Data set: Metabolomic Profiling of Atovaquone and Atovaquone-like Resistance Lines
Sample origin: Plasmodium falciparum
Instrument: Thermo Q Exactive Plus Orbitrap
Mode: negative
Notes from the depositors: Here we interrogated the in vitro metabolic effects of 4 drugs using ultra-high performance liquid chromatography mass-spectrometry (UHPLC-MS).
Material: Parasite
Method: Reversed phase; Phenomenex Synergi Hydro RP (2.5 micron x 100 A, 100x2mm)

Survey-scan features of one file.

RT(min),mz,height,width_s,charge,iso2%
6.10,156.998,5.0e4,6,-,-
6.12,134.047,1.8e5,390,-,-
6.12,99.926,4.5e4,106,-,-
6.18,156.998,4.7e4,6,-,-
6.20,116.921,6.0e4,14,-,-
6.28,116.921,5.4e4,6,-,-
6.29,156.998,4.8e4,4,-,-
6.41,156.998,5.5e4,14,-,-
6.42,230.980,9.8e4,131,-,-
6.51,314.978,1.5e5,208,-,-
6.51,119.035,1.4e5,31,-,-
6.51,208.931,6.4e4,172,-,-
6.63,233.978,8.9e4,165,-,-
6.66,221.983,6.3e4,50,-,-
6.68,156.998,5.7e4,5,-,-
6.72,119.035,1.6e5,12,-,-
6.73,327.955,4.9e4,103,-,-
6.74,345.997,5.0e4,225,-,-
6.78,263.993,3.1e5,103,-,-
6.78,119.035,1.6e5,6,-,-
6.78,111.020,1.4e5,223,-,-
6.78,326.106,8.2e4,7,-,-
6.78,157.012,5.5e4,26,-,-
6.78,233.964,4.8e4,42,-,-
6.81,324.181,1.5e5,6,1,-
6.81,156.998,4.4e4,2,-,-
6.83,293.985,4.5e4,32,-,-
6.84,119.035,1.5e5,2,-,-
6.85,326.197,4.7e4,8,-,-
6.89,188.129,2.1e5,15,-,-
6.89,272.186,1.1e5,35,-,-
6.90,156.998,4.6e4,10,-,-
6.91,362.255,1.7e5,6,1,-
6.92,303.229,5.5e4,13,-,-
6.92,209.963,4.6e4,15,-,-
6.93,229.192,1.5e5,6,-,-
6.93,231.978,1.0e5,44,-,-
6.93,134.866,7.8e4,19,-,-
6.93,221.129,7.4e4,5,-,-
6.95,132.868,2.3e5,19,-,-
6.95,176.093,1.6e5,16,-,-
6.95,134.865,1.1e5,18,-,-
6.95,278.197,1.1e5,9,-,-
6.95,300.127,7.8e4,4,-,-
6.95,136.863,7.1e4,14,-,-
6.95,280.185,6.9e4,4,-,-
6.95,373.992,4.5e4,35,-,-
6.96,303.233,2.2e5,7,1,63
6.96,343.145,1.1e5,5,-,-
6.96,251.974,8.3e4,32,-,-
6.96,260.186,7.5e4,9,-,-
6.96,239.970,7.3e4,21,-,-
6.96,144.103,7.2e4,10,-,-
6.96,218.959,6.6e4,77,-,-
6.96,314.106,5.6e4,6,-,-
6.96,180.080,5.0e4,14,-,-
6.96,159.122,4.9e4,49,-,-
6.98,221.103,1.5e5,7,-,-
6.98,190.108,1.0e5,6,-,-
6.99,290.214,2.7e5,6,1,-
6.99,190.077,1.0e5,7,-,-
6.99,376.270,9.0e4,6,-,-
6.99,289.218,6.3e4,7,-,-
6.99,288.218,5.8e4,7,-,-
6.99,203.104,5.1e4,10,-,-
7.00,340.122,1.2e5,7,-,-
7.00,346.223,5.1e4,5,-,-
7.01,266.211,2.2e5,4,1,-
7.01,275.197,2.0e5,4,-,-
7.01,320.221,1.6e5,3,-,-
7.01,220.119,1.2e5,5,-,-
7.01,334.237,1.2e5,3,-,-
7.01,190.108,1.0e5,4,-,-
7.01,161.942,6.7e4,7,-,-
7.01,127.018,6.1e4,3,-,-
7.01,184.098,6.0e4,13,-,-
7.01,265.214,5.5e4,3,-,-
7.01,282.171,4.7e4,4,-,-
7.02,221.103,2.5e5,7,-,-
7.02,153.103,2.4e5,5,-,-
7.02,234.134,2.2e5,10,-,-
7.02,299.234,1.7e5,5,-,-
7.02,328.122,1.6e5,5,-,-
7.02,344.244,1.5e5,5,-,-
7.02,185.042,1.3e5,2,-,-
7.02,350.232,9.4e4,3,-,-
7.02,330.229,9.0e4,5,-,-
7.02,238.106,8.0e4,5,-,-
7.02,343.260,7.9e4,5,-,-
7.02,360.239,7.8e4,6,-,-
7.02,317.244,7.4e4,4,-,-
7.02,276.181,7.3e4,6,-,-
7.02,111.007,7.2e4,11,-,-
7.02,204.087,6.9e4,17,-,-
7.02,273.218,6.0e4,4,-,-
7.02,319.224,5.6e4,3,-,-
7.02,211.079,5.3e4,4,-,-
7.02,123.027,5.2e4,101,-,-
7.02,209.166,5.2e4,3,-,-
7.02,303.192,5.1e4,4,-,-
7.02,359.255,5.0e4,11,-,-
7.02,121.928,5.0e4,4,-,-
7.02,342.228,4.8e4,8,-,-
7.02,152.071,4.8e4,11,-,-
7.02,207.150,4.5e4,4,-,-
7.02,284.223,4.5e4,4,-,-
7.02,200.129,4.5e4,4,-,-
7.03,343.092,2.9e5,5,-,-
7.03,344.091,2.7e5,5,-,-
7.03,340.093,2.2e5,5,-,-
7.03,265.169,1.8e5,5,-,-
7.03,345.092,1.6e5,5,-,-
7.03,342.092,1.5e5,5,-,-
7.03,286.158,1.2e5,7,-,-
7.03,144.974,1.1e5,8,-,-
7.03,156.066,1.1e5,15,-,-
7.03,98.972,1.0e5,6,-,-
7.03,116.040,8.0e4,8,-,-
7.03,203.092,7.7e4,8,-,-
7.03,217.108,7.4e4,5,-,-
7.03,196.992,6.6e4,11,-,-
7.03,267.166,5.8e4,6,-,-
7.03,320.244,5.1e4,4,-,-
7.03,351.263,4.8e4,4,-,-
7.04,235.118,2.3e5,103,1,-
7.04,125.023,2.0e5,7,-,-
7.04,137.043,1.6e5,7,-,-
7.04,109.008,1.5e5,7,-,-
7.04,139.038,1.4e5,13,-,-
7.04,107.013,9.3e4,8,-,-
7.04,196.995,9.1e4,20,-,-
7.04,118.036,7.8e4,10,-,-
7.04,128.018,6.1e4,8,-,-
7.04,105.019,5.5e4,12,-,-
7.04,106.016,5.2e4,5,-,-
7.04,164.038,5.1e4,9,-,-
7.04,319.216,4.8e4,6,-,-
7.04,124.026,4.7e4,10,-,-
7.04,162.042,4.4e4,17,-,-
7.05,127.040,1.6e5,7,-,-
7.05,129.015,1.1e5,7,-,-
7.05,85.007,1.1e5,8,-,-
7.05,165.034,9.4e4,8,-,-
7.05,135.027,8.4e4,14,-,-
7.05,163.039,7.9e4,10,-,-
7.05,108.012,7.9e4,7,-,-
7.05,111.004,7.5e4,7,-,-
7.05,115.021,7.3e4,49,-,-
7.05,180.884,6.6e4,8,-,-
7.05,131.010,6.0e4,4,-,-
7.05,165.015,5.7e4,84,-,-
7.05,154.015,5.5e4,11,-,-
7.06,142.979,2.2e5,11,-,-
7.06,133.014,1.8e5,44,-,-
7.06,156.997,1.7e5,19,-,-
7.06,120.931,1.5e5,16,-,-
7.06,145.009,1.1e5,23,-,-
7.06,194.946,8.0e4,8,-,-
7.06,96.976,6.9e4,14,-,-
7.06,141.982,6.4e4,11,-,-
7.06,222.905,5.4e4,11,-,-
7.06,177.884,5.4e4,10,-,-
7.06,140.983,5.1e4,72,-,-
7.06,115.004,4.7e4,21,-,-
7.06,175.909,4.4e4,36,-,-
7.06,132.942,4.4e4,20,-,-
7.07,125.003,1.6e5,73,-,-
7.07,174.947,1.2e5,16,-,-
7.07,240.121,6.2e4,27,-,-
7.07,155.011,5.8e4,9,-,-
7.07,225.906,5.2e4,15,-,-
7.08,141.003,4.4e4,9,-,-
7.09,164.895,2.6e5,27,-,-
7.09,113.926,6.6e4,38,-,-
7.09,141.033,5.9e4,11,-,-
7.10,260.975,2.6e5,73,-,-
7.10,161.894,2.4e5,27,-,-
7.10,158.893,2.3e5,30,-,-
7.10,203.904,1.3e5,30,-,-
7.10,226.906,1.2e5,14,-,-
7.10,200.904,1.2e5,6,-,-
7.10,224.905,1.0e5,9,-,-
7.10,153.015,8.6e4,15,-,-
7.10,223.906,8.3e4,10,-,-
7.10,220.907,7.9e4,14,-,-
7.10,275.941,7.2e4,32,-,-
7.10,152.019,7.1e4,19,-,-
7.10,191.020,7.0e4,16,-,-
7.10,216.928,4.6e4,16,-,-
7.11,238.870,2.4e5,39,-,-
7.11,202.903,2.4e5,40,-,-
7.11,201.904,2.3e5,40,-,-
7.11,198.905,2.1e5,37,-,-
7.11,234.872,2.1e5,38,-,-
7.11,183.005,1.8e5,93,-,-
7.11,162.931,1.3e5,27,-,-
7.11,116.035,1.3e5,90,-,-
7.11,239.871,1.3e5,29,-,-
7.11,278.940,1.2e5,25,-,-
7.11,151.040,1.0e5,21,-,-
7.11,272.942,8.0e4,30,-,-
7.11,160.946,7.5e4,39,-,-
7.11,173.909,7.5e4,43,-,-
7.11,168.989,6.8e4,38,-,-
7.11,170.910,6.6e4,41,-,-
7.11,230.931,6.5e4,39,-,-
7.11,282.957,6.5e4,57,-,-
7.11,206.900,5.7e4,69,-,-
7.11,228.908,5.3e4,9,-,-
7.11,274.940,5.1e4,16,-,-
7.11,190.965,4.7e4,11,-,-
7.11,173.937,4.5e4,14,-,-
7.12,170.991,7.1e4,51,-,-
7.12,200.961,6.7e4,40,-,-
7.12,280.943,5.2e4,22,-,-
7.13,236.870,1.3e5,12,-,-
7.14,237.871,2.1e5,38,-,-
7.14,118.927,1.5e5,22,-,-
7.14,254.959,1.5e5,56,-,-
7.14,220.960,1.3e5,43,-,-
7.14,141.055,1.1e5,182,-,-
7.14,276.940,1.1e5,49,-,-
7.14,88.988,1.1e5,38,-,-
7.14,176.909,1.1e5,43,-,-
7.14,236.930,1.1e5,38,-,-
7.14,174.908,8.6e4,41,-,-
7.14,340.994,8.4e4,113,-,-
7.14,233.930,8.1e4,15,-,-
7.14,246.960,7.8e4,29,-,-
7.14,142.051,7.0e4,126,-,-
7.14,132.030,6.3e4,54,-,-
7.14,164.927,5.2e4,14,-,-
7.14,222.955,4.7e4,55,-,-
7.14,336.962,4.6e4,59,-,-
7.14,327.037,4.6e4,25,-,-
7.15,164.957,1.8e5,35,-,-
7.15,234.929,7.8e4,25,-,-
7.17,206.906,1.3e5,40,-,-
7.17,200.904,1.2e5,8,-,-
7.17,141.000,1.1e5,11,-,-
7.18,242.872,1.3e5,28,-,-
7.18,188.972,6.0e4,29,-,-
7.18,277.941,5.1e4,15,-,-
7.19,276.991,1.0e5,79,-,-
7.19,224.096,7.2e4,39,-,-
7.19,270.975,5.7e4,27,-,-
7.19,326.979,4.5e4,35,-,-
7.20,373.010,9.9e4,98,-,-
7.20,302.963,9.1e4,20,-,-
7.21,151.040,9.0e4,7,-,-
7.21,105.019,5.7e4,11,-,-
7.22,104.954,6.7e4,63,-,-
7.24,265.008,9.8e4,78,-,-
7.29,141.034,1.0e5,4,-,-
7.30,236.870,9.4e4,47,-,-
7.30,184.960,4.7e4,67,-,-
7.32,356.965,6.4e4,47,-,-
7.33,134.895,2.2e5,37,-,-
7.33,322.171,1.7e5,38,-,-
7.33,188.963,1.4e5,59,-,-
7.33,324.168,1.2e5,30,-,-
7.33,195.811,1.1e5,27,-,-
7.33,156.925,9.3e4,33,-,-
7.33,155.865,8.8e4,38,-,-
7.33,151.040,8.6e4,8,-,-
7.33,136.892,7.2e4,32,-,-
7.33,162.839,6.8e4,24,-,-
7.33,286.152,6.4e4,33,-,-
7.33,180.859,6.0e4,28,-,-
7.33,167.836,5.0e4,26,-,-
7.33,177.860,4.6e4,22,-,-
7.34,154.928,3.0e5,48,-,-
7.34,94.925,2.2e5,41,-,-
7.34,280.978,1.7e5,53,-,-
7.34,197.808,1.4e5,26,-,-
7.34,194.955,1.3e5,59,-,-
7.34,210.931,1.2e5,38,-,-
7.34,284.155,1.1e5,28,-,-
7.34,216.093,7.6e4,32,-,-
7.34,200.051,7.2e4,63,-,-
7.34,266.153,6.6e4,43,-,-
7.34,210.054,5.0e4,32,-,-
7.34,132.954,5.0e4,12,-,-
7.34,239.128,4.9e4,8,-,-
7.34,329.231,4.4e4,17,-,-
7.35,153.868,1.4e5,36,-,-
7.35,210.071,1.1e5,34,-,-
7.35,184.038,9.2e4,64,-,-
7.35,127.016,7.8e4,8,-,-
7.35,199.805,7.2e4,23,-,-
7.35,248.142,7.1e4,42,-,-
7.35,327.234,6.4e4,16,-,-
7.35,218.089,5.3e4,27,-,-
7.35,197.058,5.2e4,57,-,-
7.38,238.968,8.7e4,82,-,-
7.38,276.958,5.4e4,48,-,-
7.38,156.043,5.2e4,67,-,-
7.39,102.957,1.8e5,73,-,-
7.39,287.994,1.8e5,69,-,-
7.39,141.034,1.1e5,9,-,-
7.39,141.001,1.1e5,2,-,-
7.39,338.143,6.0e4,41,-,-
7.39,292.934,4.9e4,19,-,-
7.39,144.030,4.8e4,63,-,-
7.40,265.148,1.2e5,53,-,-
7.40,263.950,4.9e4,34,-,-
7.40,184.886,4.7e4,24,-,-
7.40,226.085,4.7e4,15,-,-
7.41,151.040,1.0e5,7,-,-
7.41,250.992,6.1e4,69,-,-
7.41,236.985,4.6e4,43,-,-
7.42,130.957,1.2e5,51,-,-
7.42,264.137,8.3e4,62,-,-
7.42,209.058,6.0e4,61,-,-
7.42,178.943,4.7e4,20,-,-
7.43,274.961,1.5e5,49,-,-
7.43,200.904,1.0e5,38,-,-
7.43,105.044,4.9e4,133,-,-
7.44,147.004,7.9e4,81,-,-
7.44,176.988,5.6e4,85,-,-
7.48,201.038,1.4e5,60,-,-
7.48,148.980,1.3e5,41,-,-
7.48,329.017,1.2e5,76,-,-
7.48,141.000,1.1e5,3,-,-
7.48,189.057,7.3e4,62,-,-
7.48,362.982,4.6e4,50,-,-
7.48,292.011,4.5e4,89,-,-
7.49,215.054,2.7e5,50,-,-
7.49,226.145,2.5e5,87,-,-
7.49,143.071,2.3e5,151,-,-
7.49,198.054,2.3e5,48,-,-
7.49,101.024,2.2e5,150,-,-
7.49,247.013,2.0e5,73,-,-
7.49,245.983,1.6e5,80,-,-
7.49,141.034,1.3e5,7,-,-
7.49,239.015,1.2e5,78,-,-
7.49,187.109,1.1e5,75,-,-
7.49,224.069,9.3e4,54,-,-
7.49,208.983,6.7e4,12,-,-
7.49,132.946,6.1e4,48,-,-
7.49,144.992,5.2e4,43,-,-
7.49,228.986,4.7e4,38,-,-
7.49,92.975,4.7e4,62,-,-
7.49,194.059,4.6e4,44,-,-
7.49,411.019,4.5e4,66,-,-
7.49,132.954,4.4e4,4,-,-
7.49,262.032,4.4e4,59,-,-
7.50,149.042,1.4e5,74,-,-
7.50,118.927,9.2e4,6,-,-
7.50,211.059,5.6e4,23,-,-
7.50,162.002,4.5e4,42,-,-
7.51,165.055,1.3e5,152,-,-
7.51,222.999,1.2e5,79,-,-
7.51,114.020,1.1e5,146,-,-
7.52,141.005,7.2e4,11,-,-
7.52,127.016,7.1e4,12,-,-
7.54,199.022,4.5e4,82,-,-
7.55,311.072,7.0e4,73,-,-
7.56,210.090,1.1e5,53,-,-
7.56,425.035,6.8e4,21,-,-
7.56,160.842,5.3e4,25,-,-
7.56,141.047,5.2e4,104,-,-
7.57,145.087,2.9e5,110,-,-
7.57,213.071,1.9e5,61,-,-
7.57,149.045,1.4e5,83,-,-
7.57,99.045,1.3e5,144,-,-
7.57,140.999,1.2e5,5,-,-
7.57,208.931,1.1e5,31,-,-
7.57,88.004,7.0e4,59,-,-
7.57,259.999,5.0e4,84,-,-
7.57,321.018,4.8e4,85,-,-
7.57,218.959,4.8e4,32,-,-
7.57,111.081,4.5e4,86,-,-
7.58,162.996,3.0e5,60,-,-
7.58,198.975,2.8e5,59,-,-
7.58,243.001,1.1e5,54,-,-
7.58,156.075,5.2e4,87,-,-
7.58,202.961,4.9e4,68,-,-
7.58,142.975,4.7e4,101,-,-
7.58,250.158,4.4e4,41,-,-
7.59,200.972,1.0e5,43,-,-
7.59,241.106,9.3e4,94,-,-
7.59,225.024,7.2e4,85,-,-
7.59,105.019,6.5e4,34,-,-
7.59,127.016,6.1e4,5,-,-
7.59,271.999,4.5e4,37,-,-
7.60,147.047,8.4e4,127,-,-
7.60,201.017,7.0e4,58,-,-
7.60,282.975,5.7e4,48,-,-
7.61,183.027,9.3e4,146,-,-
7.61,297.056,6.2e4,60,-,-
7.61,218.981,5.3e4,74,-,-
7.61,185.012,4.6e4,27,-,-
7.62,211.059,6.1e4,37,-,-
7.62,210.038,5.8e4,24,-,-
7.64,343.032,2.1e5,94,-,-
7.64,390.286,5.6e4,59,-,-
7.65,141.001,5.2e4,9,-,-
7.66,141.034,1.1e5,6,-,-
7.66,196.994,6.0e4,11,-,-
